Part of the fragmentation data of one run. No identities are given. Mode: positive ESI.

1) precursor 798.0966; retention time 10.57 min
146.983; 28
184.074; 100
185.079; 9
599.510; 7
603.536; 6
625.519; 9
626.509; 7
723.500; 6
724.522; 4
737.499; 6
749.515; 17
750.510; 6
782.568; 21
783.567; 13
786.546; 7
786.604; 18
787.608; 14
796.566; 8

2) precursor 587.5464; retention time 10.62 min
587.425; 12
587.547; 100

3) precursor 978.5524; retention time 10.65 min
146.987; 8
749.519; 15
750.491; 7
750.517; 9
782.543; 8
783.590; 4
784.561; 5
808.404; 8
808.489; 10
808.584; 100
809.440; 10
809.580; 50
810.592; 14
811.600; 5
876.460; 8
876.522; 7
876.575; 11
877.562; 7

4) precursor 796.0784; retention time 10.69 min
146.982; 31
184.074; 100
185.071; 4
577.521; 5
599.469; 6
599.498; 5
603.526; 4
613.515; 4
625.515; 15
626.515; 5
723.483; 10
737.528; 4
749.511; 18
750.514; 9
782.559; 15
783.570; 10
786.599; 13
787.606; 5

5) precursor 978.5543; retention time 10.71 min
146.983; 4
724.480; 4
749.464; 4
749.515; 11
750.530; 5
782.563; 12
783.614; 3
806.554; 4
808.495; 14
808.578; 100
809.466; 5
809.587; 49
810.586; 20
876.442; 4
876.518; 5
876.579; 9
877.486; 6
877.573; 8

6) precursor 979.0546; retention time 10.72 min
146.986; 12
625.501; 6
626.526; 6
749.517; 13
750.458; 4
750.511; 11
782.568; 8
783.585; 5
808.316; 6
808.444; 6
808.581; 100
809.504; 12
809.589; 49
810.499; 6
810.559; 10
876.514; 9
876.567; 10
877.571; 8

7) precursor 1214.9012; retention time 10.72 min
146.985; 9
184.073; 9
198.094; 8
625.514; 11
749.511; 22
750.508; 13
751.529; 5
782.577; 8
808.465; 6
808.582; 100
809.590; 40
810.582; 11
832.596; 18
833.595; 7
834.601; 16
835.605; 5
876.582; 6
877.568; 6

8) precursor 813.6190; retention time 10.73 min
146.984; 80
147.990; 5
148.989; 3
184.075; 100
185.079; 6
603.531; 4
604.534; 17
605.538; 11
625.516; 10
626.521; 37
627.526; 21
628.526; 6
750.513; 25
751.520; 16
752.518; 5
809.589; 26
810.591; 21
811.592; 5

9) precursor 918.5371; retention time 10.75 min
95.091; 9
146.983; 83
526.328; 9
577.502; 20
599.460; 23
599.497; 33
600.502; 17
723.477; 42
724.479; 16
780.546; 12
782.564; 100
783.518; 21
783.576; 29
784.547; 8
784.577; 11
808.597; 17
809.589; 9
834.599; 10

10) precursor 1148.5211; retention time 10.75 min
184.075; 8
603.488; 3
625.508; 4
626.529; 8
749.483; 15
750.518; 6
750.544; 6
773.483; 3
782.573; 12
808.586; 100
809.590; 55
810.511; 3
810.596; 19
876.550; 14
877.571; 11
878.561; 4

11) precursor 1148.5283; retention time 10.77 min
146.987; 5
184.076; 5
625.531; 8
749.406; 4
749.497; 16
750.474; 7
750.526; 8
808.390; 5
808.477; 14
808.583; 100
809.590; 41
810.512; 5
810.581; 13
876.503; 7
876.560; 13
877.584; 8
878.578; 4
944.573; 4

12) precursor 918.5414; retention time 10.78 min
146.983; 54
164.994; 13
577.516; 15
599.457; 10
599.502; 44
600.505; 14
625.508; 9
721.495; 6
723.498; 41
724.499; 15
780.560; 8
782.570; 100
783.428; 7
783.498; 11
783.574; 66
784.557; 11
808.579; 11
847.584; 6

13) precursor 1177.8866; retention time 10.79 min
146.986; 15
184.046; 14
184.076; 100
625.520; 12
723.491; 12
724.502; 14
749.502; 16
760.589; 8
782.568; 51
783.568; 21
784.554; 11
786.539; 12
786.618; 20
787.603; 10
808.531; 32
808.584; 72
809.479; 10
809.591; 36

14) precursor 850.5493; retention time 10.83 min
146.955; 9
146.982; 90
577.515; 27
578.512; 8
597.465; 8
599.500; 44
600.500; 14
664.536; 7
721.480; 6
723.413; 11
723.487; 43
724.495; 29
725.499; 13
781.545; 7
782.562; 100
783.492; 10
783.569; 50
784.560; 13

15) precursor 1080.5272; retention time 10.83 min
146.981; 9
603.536; 4
625.339; 2
625.518; 15
626.526; 7
749.505; 22
750.515; 14
751.519; 3
782.552; 3
808.354; 3
808.577; 100
809.409; 4
809.481; 10
809.587; 53
810.582; 17
811.571; 3
876.561; 7
877.581; 5

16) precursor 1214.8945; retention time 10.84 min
184.073; 5
749.506; 7
750.508; 6
782.565; 12
808.333; 5
808.576; 100
809.587; 51
810.586; 12
811.575; 4
832.587; 19
833.584; 13
834.533; 8
834.587; 17
835.604; 11
876.570; 16
877.552; 8
944.537; 6
944.580; 5

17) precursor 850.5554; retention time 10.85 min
146.985; 87
164.988; 8
441.241; 7
577.514; 22
578.526; 10
597.475; 7
599.499; 49
600.503; 25
664.548; 9
721.489; 8
723.488; 49
724.451; 8
724.498; 23
725.498; 7
782.441; 8
782.566; 100
783.564; 44
784.559; 12

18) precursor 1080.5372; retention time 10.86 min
226.960; 2
749.520; 7
750.520; 3
782.551; 2
808.357; 3
808.429; 7
808.583; 100
809.337; 3
809.586; 57
810.586; 17
811.598; 4
876.453; 3
876.573; 27
877.419; 2
877.572; 11
878.558; 4
944.555; 5
945.561; 4

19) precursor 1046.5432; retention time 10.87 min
749.491; 5
751.526; 4
782.573; 6
783.568; 8
808.428; 8
808.527; 35
808.584; 100
809.424; 5
809.519; 18
809.590; 32
810.578; 12
834.605; 6
846.581; 5
876.573; 20
877.567; 16
878.562; 5
945.567; 4
982.670; 4

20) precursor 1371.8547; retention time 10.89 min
749.533; 8
782.565; 14
808.426; 12
808.586; 100
809.341; 5
809.593; 76
810.478; 6
810.556; 11
810.595; 10
832.616; 7
834.585; 7
850.572; 5
876.431; 10
876.581; 29
877.493; 6
877.566; 24
878.559; 8
944.559; 6

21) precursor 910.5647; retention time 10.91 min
146.985; 14
603.525; 4
625.520; 6
723.500; 6
749.526; 10
750.504; 6
782.571; 7
808.245; 4
808.331; 4
808.451; 7
808.583; 100
809.430; 4
809.495; 7
809.585; 52
810.567; 11
876.527; 7
876.569; 10
877.584; 14

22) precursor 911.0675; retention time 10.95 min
146.986; 6
305.967; 6
625.519; 7
626.510; 5
749.507; 9
750.508; 15
782.400; 4
782.530; 4
782.591; 5
808.386; 7
808.586; 100
809.582; 30
810.529; 8
810.592; 16
846.593; 5
847.590; 6
876.540; 9
876.597; 7

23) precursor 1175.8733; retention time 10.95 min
184.076; 60
724.412; 9
749.516; 9
750.499; 9
760.538; 9
760.595; 9
761.584; 15
782.477; 16
782.565; 57
783.572; 37
786.596; 48
787.609; 21
808.591; 100
809.512; 10
809.564; 33
810.615; 9
876.566; 13
902.595; 9

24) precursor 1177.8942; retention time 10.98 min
184.029; 6
184.077; 66
737.496; 6
749.524; 11
760.590; 15
761.581; 10
780.554; 7
782.565; 42
783.498; 6
783.558; 26
786.442; 6
786.603; 24
787.605; 17
808.482; 15
808.584; 100
809.587; 40
810.595; 9
876.576; 21

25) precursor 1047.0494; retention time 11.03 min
625.509; 7
749.485; 7
749.505; 9
782.580; 8
808.270; 5
808.453; 7
808.582; 100
809.485; 9
809.581; 29
810.538; 8
810.590; 14
832.577; 5
834.596; 5
876.525; 9
876.580; 25
877.573; 14
878.527; 5
944.584; 5

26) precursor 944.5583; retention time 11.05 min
146.984; 48
147.986; 3
465.225; 3
603.533; 11
604.539; 6
625.406; 3
625.517; 37
626.521; 17
627.522; 5
749.508; 45
750.515; 21
751.518; 6
808.581; 100
809.425; 3
809.588; 52
810.509; 3
810.594; 14
876.572; 3

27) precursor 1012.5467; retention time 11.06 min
146.984; 21
603.541; 6
625.427; 3
625.520; 18
626.519; 9
627.528; 4
749.506; 33
750.504; 12
751.508; 3
808.396; 3
808.449; 8
808.582; 100
809.587; 51
810.588; 13
811.594; 4
876.438; 3
876.556; 6
877.587; 3

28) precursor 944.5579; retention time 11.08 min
146.984; 42
164.999; 4
603.531; 14
604.537; 5
625.518; 39
626.520; 23
627.529; 4
749.329; 2
749.510; 40
750.511; 18
751.522; 6
808.359; 4
808.582; 100
809.584; 52
810.446; 2
810.589; 14
811.585; 4
876.566; 3

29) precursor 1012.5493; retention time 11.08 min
146.985; 21
603.541; 6
604.535; 4
625.514; 25
626.521; 8
749.505; 26
750.508; 14
751.489; 2
751.535; 2
808.370; 2
808.454; 6
808.583; 100
809.585; 54
810.586; 15
876.508; 3
876.570; 8
877.583; 4

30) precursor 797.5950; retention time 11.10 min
146.983; 38
164.992; 6
184.075; 100
185.079; 8
591.541; 5
599.497; 6
603.535; 10
613.513; 7
625.513; 15
626.517; 10
723.486; 9
749.503; 15
750.512; 9
782.571; 19
783.574; 13
786.594; 17
787.606; 7
797.584; 5

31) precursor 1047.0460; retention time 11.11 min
146.981; 7
626.429; 6
632.183; 7
749.447; 5
749.525; 10
782.534; 6
782.569; 6
783.559; 5
808.589; 100
809.491; 15
809.573; 59
810.594; 13
811.594; 5
876.565; 35
877.531; 13
878.586; 6
879.540; 7
945.600; 6

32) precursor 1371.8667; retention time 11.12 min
749.531; 3
782.534; 6
782.591; 9
783.537; 7
784.442; 4
806.565; 4
808.380; 7
808.588; 100
809.500; 11
809.592; 56
810.600; 12
834.582; 4
835.579; 7
876.500; 8
876.562; 26
877.578; 21
878.507; 4
1013.514; 5

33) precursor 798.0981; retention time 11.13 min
146.982; 33
184.075; 100
185.079; 4
603.529; 4
625.505; 10
626.529; 4
723.502; 9
724.496; 8
737.513; 6
749.516; 15
750.517; 8
782.567; 20
783.585; 8
784.592; 6
786.601; 15
787.572; 5
787.610; 6
796.585; 13

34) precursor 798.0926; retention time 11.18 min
146.984; 36
184.074; 100
185.078; 7
613.515; 6
625.510; 17
626.511; 7
723.495; 10
724.491; 4
737.522; 7
749.505; 15
750.515; 9
782.565; 22
783.562; 9
786.603; 14
787.602; 7
788.600; 4
796.505; 5
796.587; 13

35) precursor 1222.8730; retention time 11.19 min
749.510; 8
780.552; 8
782.469; 6
782.579; 34
783.530; 13
783.580; 21
808.393; 6
808.459; 8
808.587; 100
809.584; 59
810.554; 16
810.587; 19
835.616; 5
850.525; 9
876.516; 9
876.587; 7
877.582; 7
878.603; 6

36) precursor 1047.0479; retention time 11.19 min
749.457; 6
750.500; 7
782.581; 16
808.390; 5
808.582; 100
809.453; 13
809.588; 43
810.589; 12
811.553; 5
834.460; 5
834.573; 6
851.564; 5
876.570; 18
877.529; 6
877.581; 15
878.581; 7
945.577; 6
1013.508; 5

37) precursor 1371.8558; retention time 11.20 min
749.513; 5
782.483; 6
782.539; 8
783.496; 6
808.580; 100
809.459; 10
809.595; 47
809.697; 7
810.580; 10
832.581; 5
834.492; 5
834.607; 6
876.572; 33
877.407; 5
877.472; 7
877.569; 12
944.570; 8
945.539; 5

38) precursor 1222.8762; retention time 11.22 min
723.501; 5
749.501; 5
750.518; 5
780.527; 8
782.560; 48
783.580; 21
808.442; 7
808.585; 100
809.457; 8
809.589; 53
810.533; 8
810.590; 15
811.595; 9
834.613; 5
848.582; 5
858.554; 5
858.611; 7
876.562; 13

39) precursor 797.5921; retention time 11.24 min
146.982; 31
184.075; 100
185.077; 6
599.497; 4
600.518; 4
603.545; 4
625.506; 15
626.454; 4
626.516; 7
723.498; 10
737.511; 8
749.513; 16
750.503; 9
782.565; 15
783.567; 9
786.588; 11
787.599; 6
797.598; 6

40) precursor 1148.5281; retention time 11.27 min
430.929; 4
625.520; 5
749.526; 7
750.518; 7
782.562; 6
808.304; 3
808.586; 100
809.437; 7
809.587; 57
810.518; 4
810.583; 10
811.431; 5
876.474; 8
876.569; 47
877.551; 16
878.577; 10
944.561; 9
1080.566; 4

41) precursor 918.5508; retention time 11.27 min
146.982; 62
577.527; 18
598.486; 6
599.499; 28
600.494; 14
603.540; 7
625.499; 9
723.493; 37
724.448; 9
724.492; 11
749.512; 14
780.544; 9
782.565; 100
783.503; 14
783.574; 47
784.558; 11
808.577; 20
809.594; 8

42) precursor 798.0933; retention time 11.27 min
146.984; 21
184.074; 100
185.076; 6
613.512; 4
625.480; 6
625.519; 11
626.508; 7
723.484; 7
737.514; 5
738.497; 4
749.512; 17
750.509; 5
782.570; 16
783.569; 11
786.563; 7
786.597; 10
787.597; 7
796.582; 13

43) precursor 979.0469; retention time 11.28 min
184.077; 7
625.508; 9
749.507; 10
750.471; 4
750.524; 8
782.564; 6
783.584; 6
808.382; 5
808.454; 6
808.585; 100
809.589; 32
810.551; 10
810.590; 17
876.462; 5
876.532; 9
876.575; 12
878.567; 4
975.736; 6

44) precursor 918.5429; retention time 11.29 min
146.983; 70
577.488; 9
577.529; 24
597.497; 8
599.418; 8
599.503; 47
721.458; 11
723.491; 44
724.499; 19
725.487; 11
780.531; 8
782.463; 18
782.568; 100
783.437; 8
783.575; 51
784.564; 14
808.596; 22
809.553; 11

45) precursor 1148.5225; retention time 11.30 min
146.985; 4
184.077; 7
625.477; 4
651.531; 4
749.519; 15
750.504; 5
751.515; 4
783.544; 4
808.586; 100
809.587; 44
810.542; 6
810.605; 11
811.567; 4
834.586; 4
876.332; 4
876.524; 11
876.577; 13
877.578; 10

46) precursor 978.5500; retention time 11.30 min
146.982; 9
625.513; 9
749.522; 13
750.524; 5
782.593; 7
783.555; 4
783.597; 5
808.437; 7
808.579; 100
809.307; 3
809.501; 5
809.582; 35
810.496; 5
810.597; 13
876.503; 5
876.576; 10
877.578; 6
944.573; 6

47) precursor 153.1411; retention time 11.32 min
96.085; 4
98.083; 7
125.108; 10
138.121; 4
153.142; 100

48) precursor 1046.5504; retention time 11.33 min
625.521; 5
749.500; 13
750.533; 5
780.570; 4
782.539; 4
783.586; 4
808.585; 100
809.450; 6
809.598; 44
810.582; 14
846.603; 5
876.489; 6
876.573; 24
877.516; 4
877.578; 12
878.556; 7
878.607; 4
944.534; 4

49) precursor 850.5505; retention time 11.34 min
146.983; 100
164.993; 9
184.076; 5
467.241; 5
577.522; 23
578.517; 13
597.495; 8
599.494; 47
600.504; 12
601.503; 6
664.539; 5
723.493; 43
724.504; 22
782.453; 14
782.565; 79
783.423; 5
783.570; 38
784.566; 10

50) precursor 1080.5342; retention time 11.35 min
749.481; 5
749.521; 5
750.507; 3
782.566; 4
808.376; 6
808.437; 6
808.581; 100
809.284; 3
809.507; 9
809.586; 54
810.597; 15
811.462; 2
811.581; 2
876.570; 26
877.574; 9
878.571; 6
944.555; 8
945.582; 5

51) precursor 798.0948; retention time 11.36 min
146.984; 36
184.074; 100
599.493; 7
603.530; 5
613.517; 8
625.523; 14
626.513; 5
723.495; 6
724.491; 6
737.481; 6
737.517; 7
749.494; 18
750.515; 8
782.557; 22
783.573; 10
786.596; 12
787.604; 10
796.581; 15

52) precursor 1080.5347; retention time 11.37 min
146.976; 2
749.503; 8
750.492; 4
782.572; 3
783.563; 2
808.328; 2
808.583; 100
809.445; 5
809.588; 50
810.577; 13
876.577; 20
877.435; 3
877.585; 9
878.578; 3
944.537; 5
945.564; 3

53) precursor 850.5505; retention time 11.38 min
146.982; 100
164.996; 7
467.252; 6
577.521; 23
578.499; 7
597.502; 4
599.494; 41
600.493; 18
601.525; 4
723.486; 44
724.498; 32
725.512; 11
780.543; 5
782.559; 75
783.442; 5
783.575; 38
784.557; 10
785.555; 4

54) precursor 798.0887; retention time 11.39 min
146.982; 36
184.074; 100
185.079; 6
599.504; 5
603.529; 6
613.497; 6
625.515; 18
723.503; 9
724.479; 6
737.508; 6
749.509; 18
750.485; 8
782.556; 19
783.536; 7
783.566; 8
786.594; 14
787.596; 10
796.583; 13

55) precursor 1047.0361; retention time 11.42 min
506.349; 6
749.487; 7
782.568; 15
783.572; 6
808.378; 6
808.445; 9
808.578; 100
809.535; 19
809.584; 40
810.528; 10
810.594; 19
811.588; 7
834.596; 7
876.434; 5
876.494; 6
876.566; 21
877.521; 9
944.547; 9

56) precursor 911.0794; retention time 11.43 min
625.522; 11
749.505; 18
750.468; 6
750.517; 10
782.567; 9
808.457; 12
808.506; 26
808.581; 100
809.427; 9
809.544; 23
809.590; 49
810.576; 11
810.626; 7
811.599; 6
846.535; 8
846.597; 12
876.562; 11
877.519; 6

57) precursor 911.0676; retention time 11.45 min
146.984; 7
305.985; 9
355.069; 8
625.514; 16
626.499; 6
719.409; 7
723.506; 8
749.520; 16
750.528; 9
782.538; 7
782.589; 7
808.471; 24
808.586; 100
809.452; 15
809.579; 60
810.578; 17
811.612; 9
876.517; 6

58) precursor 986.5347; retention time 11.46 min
146.984; 17
164.999; 9
599.509; 15
625.519; 8
723.496; 15
724.443; 9
724.490; 11
781.550; 8
782.447; 13
782.493; 11
782.569; 100
783.504; 20
783.562; 51
784.592; 18
785.576; 9
808.586; 32
809.583; 13
983.642; 9

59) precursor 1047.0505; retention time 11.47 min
515.880; 4
625.518; 6
749.428; 5
749.494; 8
750.512; 6
782.572; 8
808.374; 5
808.433; 13
808.484; 9
808.585; 100
809.588; 42
810.588; 18
876.527; 12
876.575; 29
877.558; 12
879.527; 4

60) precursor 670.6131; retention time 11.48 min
311.295; 4
668.579; 3
670.609; 100

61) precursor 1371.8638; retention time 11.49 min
362.948; 5
749.504; 7
782.520; 11
782.594; 10
783.628; 5
784.572; 5
808.578; 100
809.464; 7
809.591; 57
810.510; 5
810.599; 15
876.505; 18
876.579; 32
877.495; 5
877.589; 18
944.498; 5
944.563; 6
1080.528; 7

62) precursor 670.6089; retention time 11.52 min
283.264; 3
311.281; 3
670.609; 100

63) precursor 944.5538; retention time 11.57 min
146.982; 43
164.993; 3
226.955; 4
465.233; 2
603.530; 8
604.533; 6
625.513; 41
626.507; 15
627.501; 3
749.506; 45
750.515; 22
751.506; 6
808.355; 5
808.579; 100
809.471; 5
809.584; 49
810.581; 13
811.587; 3

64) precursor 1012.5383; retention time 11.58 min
226.951; 4
749.496; 6
750.512; 4
808.426; 6
808.578; 100
809.430; 3
809.584; 50
810.583; 11
876.565; 25
877.557; 11
878.572; 4

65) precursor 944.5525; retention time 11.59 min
146.982; 43
164.995; 5
226.948; 3
603.531; 10
604.542; 6
625.511; 31
626.516; 16
627.523; 3
749.504; 44
750.508; 18
751.512; 7
808.580; 100
809.367; 2
809.579; 51
810.588; 15
811.585; 2
876.575; 3

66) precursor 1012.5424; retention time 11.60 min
146.980; 21
164.992; 3
226.953; 3
603.503; 3
625.352; 2
625.507; 19
626.503; 8
749.509; 29
750.508; 11
751.512; 5
808.580; 100
809.583; 52
810.597; 12
811.591; 4
876.560; 5
877.575; 3

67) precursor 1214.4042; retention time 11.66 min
625.540; 4
749.525; 10
750.516; 4
782.566; 16
783.561; 4
808.396; 6
808.578; 100
809.583; 60
810.585; 15
832.600; 5
834.601; 24
835.594; 8
859.602; 6
876.577; 16
877.560; 13
877.599; 14
944.577; 6
1080.535; 6

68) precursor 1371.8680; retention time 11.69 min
749.544; 6
782.539; 6
783.579; 8
808.441; 13
808.495; 28
808.585; 100
808.698; 5
809.467; 10
809.582; 49
810.581; 21
848.531; 6
850.548; 5
876.476; 5
876.573; 35
877.578; 17
878.582; 5
944.523; 8
945.561; 6

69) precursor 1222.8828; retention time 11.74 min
723.475; 7
749.443; 4
749.511; 5
750.505; 10
782.515; 12
782.569; 45
783.455; 5
783.567; 23
784.562; 7
808.578; 100
809.469; 4
809.577; 42
810.575; 16
832.581; 5
850.519; 4
876.546; 5
876.585; 9
877.547; 6

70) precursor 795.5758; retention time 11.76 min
146.984; 37
184.074; 100
185.080; 7
599.504; 8
603.539; 8
613.525; 9
614.513; 7
625.510; 13
626.519; 5
723.478; 11
737.498; 10
738.515; 6
749.437; 6
749.511; 18
782.547; 30
783.571; 11
786.597; 15
787.615; 8

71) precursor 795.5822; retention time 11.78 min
146.985; 44
184.076; 100
599.494; 7
613.517; 7
614.517; 4
625.520; 20
626.522; 10
723.483; 9
724.500; 5
737.515; 14
738.517; 4
749.494; 12
750.521; 15
782.568; 26
783.562; 12
786.537; 5
786.599; 11
787.626; 5

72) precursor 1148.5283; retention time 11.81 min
782.566; 5
808.310; 4
808.494; 17
808.578; 100
809.436; 4
809.582; 44
810.462; 3
810.577; 15
811.603; 10
876.464; 4
876.580; 28
877.525; 7
877.578; 20
878.594; 3
944.500; 4
944.553; 13
945.571; 4
1012.553; 6

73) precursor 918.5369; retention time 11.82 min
146.984; 86
467.263; 8
577.503; 12
578.530; 10
599.491; 24
600.461; 9
600.511; 16
723.500; 38
724.499; 17
780.500; 8
782.420; 8
782.570; 100
783.482; 14
783.540; 19
783.583; 28
784.573; 9
808.596; 16
809.563; 10

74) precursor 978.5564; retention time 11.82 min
625.508; 9
749.516; 12
782.577; 7
783.577; 5
808.330; 4
808.420; 6
808.583; 100
809.584; 40
810.544; 9
810.588; 12
846.612; 5
866.597; 4
876.446; 4
876.531; 5
876.583; 13
877.425; 4
877.564; 7
975.750; 4

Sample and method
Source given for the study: animalia
Instrument: maXis
Preparation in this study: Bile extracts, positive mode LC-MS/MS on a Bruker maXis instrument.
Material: bile
Method: positive mode LC-MS/MS, maXis
Dataset: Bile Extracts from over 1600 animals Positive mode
